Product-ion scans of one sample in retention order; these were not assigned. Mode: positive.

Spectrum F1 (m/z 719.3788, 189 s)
peak_list <- data.frame(mz = c(201.070, 243.120, 339.147, 340.154, 354.171, 369.160, 371.175, 372.178, 373.190, 389.186),
  rel_int = c(4.62, 11.64, 5.33, 3.93, 4.47, 6.98, 100.00, 22.99, 18.96, 14.87))

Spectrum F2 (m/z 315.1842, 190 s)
peak_list <- data.frame(mz = c(105.039, 119.057, 131.058, 133.075, 143.059, 145.075, 157.077, 159.093, 161.073, 183.096),
  rel_int = c(78.81, 85.74, 65.97, 65.62, 68.70, 100.00, 84.42, 65.82, 65.38, 66.46))

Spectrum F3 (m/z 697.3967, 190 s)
peak_list <- data.frame(mz = c(225.110, 243.120, 269.176, 279.162, 297.173, 315.184, 349.193, 353.164, 369.160, 371.175),
  rel_int = c(16.26, 18.69, 19.40, 16.27, 60.01, 25.17, 14.99, 100.00, 14.10, 58.54))

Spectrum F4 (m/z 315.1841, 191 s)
peak_list <- data.frame(mz = c(105.039, 119.057, 131.058, 133.074, 135.054, 145.076, 157.078, 159.092, 171.094, 175.090),
  rel_int = c(100.00, 80.08, 93.46, 85.50, 72.56, 84.33, 73.00, 63.92, 72.41, 63.23))

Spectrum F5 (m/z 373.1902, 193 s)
peak_list <- data.frame(mz = c(157.077, 161.071, 243.117, 339.146, 341.161, 353.162, 355.179, 356.184, 371.174, 373.190),
  rel_int = c(1.65, 1.96, 1.54, 1.38, 2.39, 1.39, 24.48, 5.20, 54.15, 100.00))

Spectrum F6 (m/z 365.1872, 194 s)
peak_list <- data.frame(mz = c(105.038, 107.055, 119.056, 131.058, 133.075, 135.053, 145.076, 161.074, 163.052, 175.089),
  rel_int = c(78.08, 79.25, 87.16, 62.94, 76.51, 69.04, 100.00, 65.53, 71.19, 67.92))

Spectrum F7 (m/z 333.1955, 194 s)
peak_list <- data.frame(mz = c(105.039, 119.057, 131.058, 133.074, 135.054, 145.076, 157.077, 161.073, 171.095, 175.090),
  rel_int = c(86.04, 96.39, 77.20, 82.47, 78.76, 94.34, 95.31, 70.36, 75.68, 100.00))

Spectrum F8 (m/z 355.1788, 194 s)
peak_list <- data.frame(mz = c(105.040, 119.057, 121.073, 133.075, 145.073, 159.058, 161.074, 163.088, 353.163, 355.179),
  rel_int = c(4.74, 4.59, 5.28, 4.20, 6.43, 4.30, 4.05, 3.71, 6.95, 100.00))

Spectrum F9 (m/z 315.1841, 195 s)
peak_list <- data.frame(mz = c(105.039, 119.057, 131.058, 143.060, 145.076, 147.091, 157.077, 159.093, 171.094, 297.174),
  rel_int = c(97.66, 100.00, 92.68, 76.22, 85.60, 75.24, 90.48, 84.08, 93.12, 84.81))

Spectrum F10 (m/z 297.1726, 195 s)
peak_list <- data.frame(mz = c(105.040, 131.058, 143.060, 145.076, 157.076, 159.093, 171.095, 195.097, 209.113, 297.172),
  rel_int = c(90.04, 59.28, 87.21, 90.58, 100.00, 81.30, 86.04, 67.19, 88.23, 59.08))

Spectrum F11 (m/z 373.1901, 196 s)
peak_list <- data.frame(mz = c(107.055, 121.075, 161.075, 339.148, 355.179, 356.182, 357.158, 357.187, 371.175, 373.190),
  rel_int = c(1.72, 1.50, 1.58, 4.71, 17.49, 4.59, 1.63, 1.51, 25.95, 100.00))

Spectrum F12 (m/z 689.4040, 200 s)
peak_list <- data.frame(mz = c(327.182, 355.179, 356.182, 357.195, 358.198, 359.203),
  rel_int = c(1.03, 83.69, 19.43, 100.00, 21.58, 3.05))

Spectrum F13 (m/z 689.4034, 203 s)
peak_list <- data.frame(mz = c(313.206, 327.184, 339.183, 355.179, 356.182, 357.195, 358.198, 359.205, 371.176),
  rel_int = c(4.18, 1.26, 1.30, 50.10, 10.34, 100.00, 20.43, 3.64, 1.08))

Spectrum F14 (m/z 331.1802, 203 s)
peak_list <- data.frame(mz = c(105.039, 107.055, 119.056, 131.058, 133.074, 135.054, 143.060, 145.076, 157.077, 175.089),
  rel_int = c(100.00, 68.85, 89.75, 80.47, 88.96, 78.86, 66.26, 84.42, 65.33, 77.44))

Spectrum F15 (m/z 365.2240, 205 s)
peak_list <- data.frame(mz = c(105.039, 119.056, 121.073, 133.074, 145.075, 147.055, 149.072, 161.072, 163.051, 177.070),
  rel_int = c(86.28, 76.46, 76.12, 100.00, 73.54, 71.24, 65.28, 78.03, 79.54, 83.50))

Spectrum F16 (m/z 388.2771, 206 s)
peak_list <- data.frame(mz = c(119.057, 133.074, 175.053, 177.069, 271.118, 343.179, 356.249, 357.155, 371.173, 386.194),
  rel_int = c(43.90, 59.84, 41.84, 49.82, 42.93, 67.35, 61.40, 100.00, 62.16, 47.05))

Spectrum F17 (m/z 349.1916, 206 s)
peak_list <- data.frame(mz = c(93.037, 105.039, 119.056, 131.058, 133.075, 143.060, 145.076, 157.077, 169.078, 171.095),
  rel_int = c(62.89, 100.00, 89.65, 86.96, 92.04, 81.49, 92.77, 71.09, 68.51, 78.56))

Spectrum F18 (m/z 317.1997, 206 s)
peak_list <- data.frame(mz = c(105.039, 119.057, 131.058, 133.075, 143.060, 145.076, 157.077, 159.093, 161.072, 171.094),
  rel_int = c(98.63, 86.96, 79.69, 100.00, 98.44, 87.79, 92.09, 88.57, 93.12, 67.19))

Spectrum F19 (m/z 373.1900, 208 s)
peak_list <- data.frame(mz = c(135.055, 145.075, 157.077, 163.053, 203.087, 215.088, 353.164, 355.177, 371.174, 373.190),
  rel_int = c(6.88, 6.84, 9.94, 6.58, 6.94, 7.40, 7.68, 16.35, 69.43, 100.00))

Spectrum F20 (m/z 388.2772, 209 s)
peak_list <- data.frame(mz = c(131.058, 133.074, 145.076, 163.051, 177.070, 208.151, 343.180, 353.163, 371.149, 388.274),
  rel_int = c(68.50, 79.93, 55.82, 100.00, 59.70, 95.95, 57.23, 65.48, 58.09, 68.66))

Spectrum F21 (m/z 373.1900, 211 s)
peak_list <- data.frame(mz = c(143.060, 145.075, 163.051, 171.095, 175.055, 177.069, 327.146, 355.177, 371.173, 373.189),
  rel_int = c(12.55, 13.29, 34.47, 12.10, 12.77, 33.40, 53.03, 22.18, 41.36, 100.00))

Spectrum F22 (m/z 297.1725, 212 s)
peak_list <- data.frame(mz = c(105.039, 133.074, 143.060, 145.076, 157.077, 171.094, 173.073, 183.096, 209.114, 239.125),
  rel_int = c(69.58, 68.02, 75.78, 99.66, 100.00, 66.55, 63.48, 64.40, 66.99, 63.48))

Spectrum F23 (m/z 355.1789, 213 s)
peak_list <- data.frame(mz = c(105.039, 107.055, 131.058, 135.054, 143.060, 145.076, 159.094, 177.068, 353.160, 355.179),
  rel_int = c(1.31, 1.34, 1.59, 1.46, 1.31, 1.54, 1.70, 1.31, 1.27, 100.00))

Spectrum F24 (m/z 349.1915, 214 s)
peak_list <- data.frame(mz = c(105.039, 119.056, 131.058, 133.074, 135.053, 145.076, 147.055, 157.077, 163.051, 177.069),
  rel_int = c(100.00, 98.54, 85.69, 83.64, 68.36, 81.74, 69.09, 75.63, 73.29, 74.41))

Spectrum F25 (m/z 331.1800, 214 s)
peak_list <- data.frame(mz = c(105.039, 119.056, 131.059, 133.074, 135.054, 143.059, 145.076, 157.077, 177.069, 187.090),
  rel_int = c(93.07, 80.08, 72.22, 80.42, 84.77, 70.56, 100.00, 76.42, 67.38, 66.65))

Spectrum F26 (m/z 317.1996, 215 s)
peak_list <- data.frame(mz = c(105.039, 119.057, 131.058, 133.074, 143.060, 145.076, 157.077, 161.072, 163.053, 171.094),
  rel_int = c(98.05, 100.00, 74.17, 81.98, 70.65, 84.72, 73.19, 69.04, 97.61, 76.61))

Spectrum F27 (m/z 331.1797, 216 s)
peak_list <- data.frame(mz = c(105.039, 119.057, 133.074, 135.053, 145.076, 147.054, 157.076, 161.073, 171.094, 177.069),
  rel_int = c(86.82, 93.70, 86.82, 91.41, 100.00, 83.64, 86.43, 77.88, 78.61, 71.83))

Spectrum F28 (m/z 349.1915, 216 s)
peak_list <- data.frame(mz = c(105.039, 119.057, 135.054, 145.076, 147.055, 157.077, 159.093, 171.094, 173.074, 177.069),
  rel_int = c(64.21, 79.10, 87.01, 86.47, 100.00, 67.14, 63.72, 68.41, 70.36, 73.14))

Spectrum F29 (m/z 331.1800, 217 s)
peak_list <- data.frame(mz = c(119.057, 135.054, 145.076, 147.055, 157.077, 161.073, 171.094, 173.074, 177.069, 187.090),
  rel_int = c(81.54, 71.58, 100.00, 75.39, 64.99, 69.43, 65.97, 79.20, 70.65, 80.03))

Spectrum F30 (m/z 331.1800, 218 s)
peak_list <- data.frame(mz = c(105.039, 119.057, 131.058, 133.074, 135.054, 145.077, 147.055, 157.077, 159.093, 177.069),
  rel_int = c(90.53, 89.60, 89.31, 92.38, 94.34, 100.00, 89.55, 84.52, 85.40, 95.85))

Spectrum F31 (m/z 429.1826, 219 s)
peak_list <- data.frame(mz = c(188.024, 323.116, 369.157, 371.174, 383.138, 384.141, 397.153, 398.157, 427.202, 429.182),
  rel_int = c(7.87, 23.25, 26.81, 9.19, 100.00, 27.54, 56.35, 15.60, 14.34, 26.51))

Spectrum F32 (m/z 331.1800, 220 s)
peak_list <- data.frame(mz = c(105.039, 131.058, 133.075, 135.054, 143.060, 145.076, 147.054, 149.070, 157.077, 159.093),
  rel_int = c(71.73, 73.10, 79.20, 78.12, 69.97, 100.00, 68.75, 74.32, 70.07, 73.63))

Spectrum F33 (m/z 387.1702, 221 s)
peak_list <- data.frame(mz = c(188.024, 189.029, 199.052, 203.124, 227.087, 255.085, 325.130, 369.158, 385.191, 387.172),
  rel_int = c(100.00, 13.54, 16.16, 26.98, 67.58, 24.11, 45.12, 12.16, 21.00, 17.61))

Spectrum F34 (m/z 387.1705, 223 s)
peak_list <- data.frame(mz = c(188.024, 199.052, 203.123, 227.087, 255.085, 325.130, 343.177, 369.158, 385.191, 387.172),
  rel_int = c(100.00, 15.36, 36.91, 68.26, 28.39, 58.74, 14.83, 17.03, 40.55, 32.62))

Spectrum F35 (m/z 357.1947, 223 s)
peak_list <- data.frame(mz = c(119.057, 133.075, 157.077, 161.072, 175.089, 177.070, 187.091, 313.206, 355.178, 357.195),
  rel_int = c(10.36, 8.69, 8.22, 32.93, 19.14, 16.70, 9.72, 8.26, 62.99, 100.00))

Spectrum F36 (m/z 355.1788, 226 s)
peak_list <- data.frame(mz = c(131.060, 145.075, 163.052, 175.053, 177.069, 189.069, 297.174, 314.200, 353.165, 355.179),
  rel_int = c(2.54, 2.88, 6.82, 2.12, 3.01, 2.51, 2.16, 5.69, 4.41, 100.00))

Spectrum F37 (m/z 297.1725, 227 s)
peak_list <- data.frame(mz = c(145.075, 171.095, 181.080, 183.096, 209.115, 223.130, 239.127, 251.128, 251.164, 297.173),
  rel_int = c(66.70, 68.85, 68.70, 65.97, 100.00, 72.02, 78.42, 70.51, 67.38, 66.41))

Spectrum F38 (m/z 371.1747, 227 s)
peak_list <- data.frame(mz = c(188.024, 203.123, 227.087, 311.151, 313.130, 325.131, 326.134, 339.147, 340.150, 371.175),
  rel_int = c(10.07, 2.49, 2.85, 8.22, 2.55, 100.00, 15.62, 24.40, 4.34, 2.77))

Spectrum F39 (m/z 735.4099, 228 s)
peak_list <- data.frame(mz = c(285.169, 325.131, 371.174, 372.177, 385.190, 387.163, 387.207, 388.210, 389.186, 390.221),
  rel_int = c(12.76, 29.91, 64.16, 14.58, 12.66, 34.62, 100.00, 25.81, 30.83, 12.10))

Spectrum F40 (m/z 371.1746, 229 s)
peak_list <- data.frame(mz = c(188.024, 227.087, 311.150, 313.130, 325.130, 326.134, 339.147, 340.150, 353.164, 371.174),
  rel_int = c(10.06, 2.78, 8.62, 2.99, 100.00, 14.44, 24.62, 3.89, 2.84, 3.36))

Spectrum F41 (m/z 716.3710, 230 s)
peak_list <- data.frame(mz = c(311.150, 315.184, 325.131, 326.134, 339.147, 353.164, 355.179, 369.196, 371.175, 372.178),
  rel_int = c(4.39, 3.33, 25.37, 3.12, 4.14, 7.34, 11.82, 4.27, 100.00, 15.87))

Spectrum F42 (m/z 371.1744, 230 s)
peak_list <- data.frame(mz = c(188.023, 227.087, 311.150, 313.130, 325.130, 326.134, 339.147, 340.151, 353.164, 371.174),
  rel_int = c(10.85, 3.40, 9.06, 2.83, 100.00, 14.31, 24.85, 3.52, 5.14, 10.32))

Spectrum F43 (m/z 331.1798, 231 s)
peak_list <- data.frame(mz = c(119.057, 131.058, 133.075, 145.076, 157.077, 175.090, 177.069, 209.113, 213.109, 227.125),
  rel_int = c(84.81, 69.04, 80.62, 82.37, 100.00, 71.09, 95.75, 71.00, 76.61, 91.16))

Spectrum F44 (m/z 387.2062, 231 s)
peak_list <- data.frame(mz = c(124.993, 188.026, 208.151, 285.169, 286.173, 327.181, 355.177, 358.192, 385.191, 387.206),
  rel_int = c(30.42, 2.43, 3.60, 95.90, 11.76, 2.27, 3.89, 2.82, 10.18, 100.00))

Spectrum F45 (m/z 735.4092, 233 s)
peak_list <- data.frame(mz = c(311.150, 325.130, 326.133, 353.164, 371.174, 372.178, 385.191, 387.151, 387.206, 388.210),
  rel_int = c(10.40, 52.05, 10.86, 26.12, 100.00, 22.27, 13.27, 24.76, 65.97, 18.36))

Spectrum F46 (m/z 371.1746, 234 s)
peak_list <- data.frame(mz = c(188.024, 203.124, 227.087, 311.151, 325.131, 326.134, 339.147, 340.151, 353.163, 371.174),
  rel_int = c(8.16, 2.59, 3.07, 10.30, 100.00, 13.87, 18.30, 3.32, 6.11, 2.67))

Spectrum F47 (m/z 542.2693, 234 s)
peak_list <- data.frame(mz = c(177.069, 342.156, 350.155, 351.160, 369.128, 387.140, 388.143, 389.155, 405.153, 406.155),
  rel_int = c(65.38, 26.29, 32.52, 20.91, 40.09, 94.58, 20.53, 27.03, 100.00, 21.15))

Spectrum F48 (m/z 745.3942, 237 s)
peak_list <- data.frame(mz = c(311.150, 325.130, 353.163, 355.178, 371.174, 372.178, 373.189, 397.191, 399.207, 401.186),
  rel_int = c(9.50, 52.54, 24.63, 11.78, 100.00, 23.65, 20.24, 15.60, 14.04, 10.13))

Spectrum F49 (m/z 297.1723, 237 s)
peak_list <- data.frame(mz = c(105.040, 119.057, 143.061, 145.076, 157.077, 171.094, 183.095, 197.112, 209.115, 223.131),
  rel_int = c(79.15, 75.44, 72.66, 96.00, 100.00, 78.56, 71.73, 74.66, 77.54, 76.81))

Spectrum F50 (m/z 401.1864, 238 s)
peak_list <- data.frame(mz = c(188.023, 311.151, 325.131, 326.134, 339.147, 340.150, 353.166, 371.173, 399.209, 401.185),
  rel_int = c(5.19, 12.70, 100.00, 17.79, 27.86, 4.26, 4.53, 8.91, 7.39, 12.31))

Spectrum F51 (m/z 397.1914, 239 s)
peak_list <- data.frame(mz = c(133.073, 145.076, 163.052, 177.069, 325.131, 337.167, 339.147, 339.184, 355.177, 397.190),
  rel_int = c(30.64, 30.59, 50.49, 39.75, 100.00, 43.70, 31.62, 39.11, 49.83, 43.55))

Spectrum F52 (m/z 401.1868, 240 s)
peak_list <- data.frame(mz = c(188.023, 311.151, 325.130, 326.134, 339.147, 341.197, 353.165, 371.176, 399.205, 401.187),
  rel_int = c(8.98, 13.83, 100.00, 20.08, 27.37, 7.68, 8.35, 21.68, 20.32, 25.20))

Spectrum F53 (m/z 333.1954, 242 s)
peak_list <- data.frame(mz = c(105.039, 119.056, 131.058, 133.075, 135.054, 145.076, 149.072, 161.072, 171.093, 175.089),
  rel_int = c(79.15, 96.53, 67.33, 97.02, 100.00, 92.97, 75.29, 76.22, 69.68, 81.88))

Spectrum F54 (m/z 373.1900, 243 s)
peak_list <- data.frame(mz = c(131.058, 143.061, 157.076, 169.078, 197.113, 225.109, 325.130, 355.180, 371.173, 373.190),
  rel_int = c(6.89, 6.67, 9.66, 8.01, 11.29, 6.18, 9.64, 7.70, 7.71, 100.00))

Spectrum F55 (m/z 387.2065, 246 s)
peak_list <- data.frame(mz = c(119.057, 124.993, 131.059, 173.073, 285.170, 286.172, 343.144, 355.179, 385.189, 387.206),
  rel_int = c(1.86, 12.51, 1.57, 1.35, 37.74, 4.73, 2.29, 3.05, 4.80, 100.00))

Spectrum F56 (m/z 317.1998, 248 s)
peak_list <- data.frame(mz = c(105.039, 107.055, 119.057, 131.058, 133.075, 143.060, 145.076, 157.077, 159.093, 171.095),
  rel_int = c(98.97, 78.22, 97.61, 90.62, 79.93, 76.86, 96.83, 100.00, 86.82, 79.00))

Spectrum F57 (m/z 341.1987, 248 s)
peak_list <- data.frame(mz = c(93.036, 121.072, 133.074, 149.071, 157.078, 159.092, 175.088, 199.092, 339.182, 341.197),
  rel_int = c(19.65, 21.12, 20.90, 33.57, 29.69, 25.88, 18.25, 19.95, 88.62, 100.00))

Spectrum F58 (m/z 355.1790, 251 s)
peak_list <- data.frame(mz = c(105.041, 119.057, 133.074, 135.053, 143.060, 145.076, 213.106, 259.115, 353.162, 355.179),
  rel_int = c(5.43, 4.29, 5.59, 4.04, 4.18, 7.11, 5.33, 4.51, 7.45, 100.00))

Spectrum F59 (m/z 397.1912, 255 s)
peak_list <- data.frame(mz = c(105.040, 111.051, 147.055, 149.072, 175.089, 337.167, 338.171, 339.183, 355.178, 397.191),
  rel_int = c(9.23, 8.67, 9.56, 10.37, 9.39, 42.48, 11.00, 10.82, 18.91, 100.00))

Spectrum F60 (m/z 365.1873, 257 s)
peak_list <- data.frame(mz = c(105.039, 107.055, 119.057, 121.036, 131.058, 133.074, 135.053, 145.076, 159.093, 161.072),
  rel_int = c(98.14, 66.21, 75.73, 100.00, 70.26, 82.67, 95.21, 75.05, 67.63, 77.49))

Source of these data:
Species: Sarcophyton glaucum
Instrument: maXis
Extract: dichloromethane-methanol (1:1)
Material: soft coral tissue, dried
Method: C18 reverse phase, ESI positive, maXis
Latitude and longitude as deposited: 7.54 N, 134.47 E
Genotype: clade D
Data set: Sarcophyton coral samples from Palau
